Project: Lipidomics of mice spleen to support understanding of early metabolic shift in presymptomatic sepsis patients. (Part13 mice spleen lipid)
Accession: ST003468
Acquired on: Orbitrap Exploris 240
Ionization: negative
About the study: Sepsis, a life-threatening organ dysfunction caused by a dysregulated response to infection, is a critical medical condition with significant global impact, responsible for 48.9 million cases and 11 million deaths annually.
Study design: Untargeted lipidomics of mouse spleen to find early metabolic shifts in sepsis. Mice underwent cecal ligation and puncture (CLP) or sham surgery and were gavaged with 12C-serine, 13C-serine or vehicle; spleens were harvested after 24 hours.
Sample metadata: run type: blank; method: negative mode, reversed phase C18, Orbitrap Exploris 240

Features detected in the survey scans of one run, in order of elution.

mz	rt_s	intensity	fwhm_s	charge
520.832	240	2.3e4	5	-
603.808	240	2.3e4	8	-
626.252	242	2.9e4	23	-
504.116	242	2.8e4	6	-
491.359	242	2.5e4	41	-
585.821	242	2.3e4	3	-
732.176	242	2.3e4	10	-
384.196	243	3.3e4	5	-
251.787	243	2.7e4	29	-
329.085	243	2.5e4	11	-
442.111	243	2.5e4	7	-
238.858	243	2.4e4	17	-
210.884	243	2.3e4	15	-
402.163	244	3.5e4	5	-
582.820	244	2.5e4	6	-
660.825	244	3.0e4	24	-
521.846	244	2.8e4	13	-
246.853	244	2.6e4	7	-
635.760	245	2.9e4	14	-
336.930	245	2.5e4	18	-
203.060	245	2.4e4	42	-
573.789	246	2.7e4	13	-
462.879	246	2.4e4	30	-
387.097	247	3.0e4	14	-
213.871	247	3.0e4	14	-
281.854	247	2.5e4	7	-
520.831	247	2.3e4	5	-
709.110	249	4.2e4	3	-
720.003	249	4.1e4	4	-
718.005	249	3.9e4	5	-
712.773	249	2.8e4	21	-
306.858	249	2.5e4	15	-
711.107	249	2.4e4	3	-
750.050	249	4.1e4	4	-
748.052	249	3.8e4	4	-
728.035	249	3.1e4	3	-
462.116	249	3.0e4	31	-
739.156	249	2.5e4	4	1
751.051	250	4.0e4	4	-
519.849	252	2.6e4	6	-
634.821	253	2.3e4	5	-
458.861	254	2.4e4	34	-
305.900	254	2.3e4	50	-
280.905	255	3.0e4	11	-
680.757	255	2.9e4	30	-
234.912	255	2.9e4	59	-
514.832	255	2.4e4	32	-
634.761	255	2.4e4	14	-
419.075	255	3.3e4	17	-
875.156	255	2.6e4	5	-
273.918	256	3.6e4	34	-
307.856	257	3.1e4	77	-
445.085	257	2.9e4	22	-
426.103	257	2.5e4	13	-
892.085	257	2.3e4	7	-
774.808	258	3.4e4	27	-
576.174	258	3.3e4	101	-
479.800	258	2.3e4	6	-
447.972	259	2.8e4	13	-
328.880	259	2.3e4	5	-
411.881	259	2.3e4	12	-
302.899	259	2.6e4	7	-
299.919	259	2.3e4	5	-
551.800	261	3.1e4	28	-
693.792	261	2.9e4	11	-
754.965	261	2.7e4	7	-
728.812	261	2.3e4	6	-
274.960	262	5.1e4	5	-
307.935	262	5.1e4	12	-
250.980	262	4.3e4	10	-
367.907	262	2.9e4	20	-
303.913	262	2.9e4	9	-
314.736	262	2.8e4	9	-
247.983	262	2.8e4	15	-
305.216	262	2.7e4	12	-
246.965	262	2.6e4	14	-
323.997	262	2.6e4	48	-
589.833	262	2.5e4	35	-
252.917	262	2.4e4	11	-
222.028	262	2.3e4	11	-
758.096	263	2.5e4	7	-
951.235	263	2.2e4	7	-
635.760	264	2.5e4	7	-
243.947	264	2.5e4	41	-
508.817	264	2.3e4	5	-
712.774	265	2.7e4	24	-
696.794	265	2.6e4	43	-
521.846	265	2.5e4	15	-
525.866	265	2.7e4	53	-
753.964	266	4.9e4	9	-
233.930	267	2.7e4	9	-
748.743	267	2.3e4	14	-
893.086	267	2.3e4	3	-
565.281	267	3.3e4	119	-
513.169	269	3.7e4	32	-
379.935	269	2.9e4	17	-
281.950	269	2.8e4	14	-
820.064	269	2.8e4	32	-
331.979	269	2.7e4	19	-
242.887	269	2.6e4	7	-
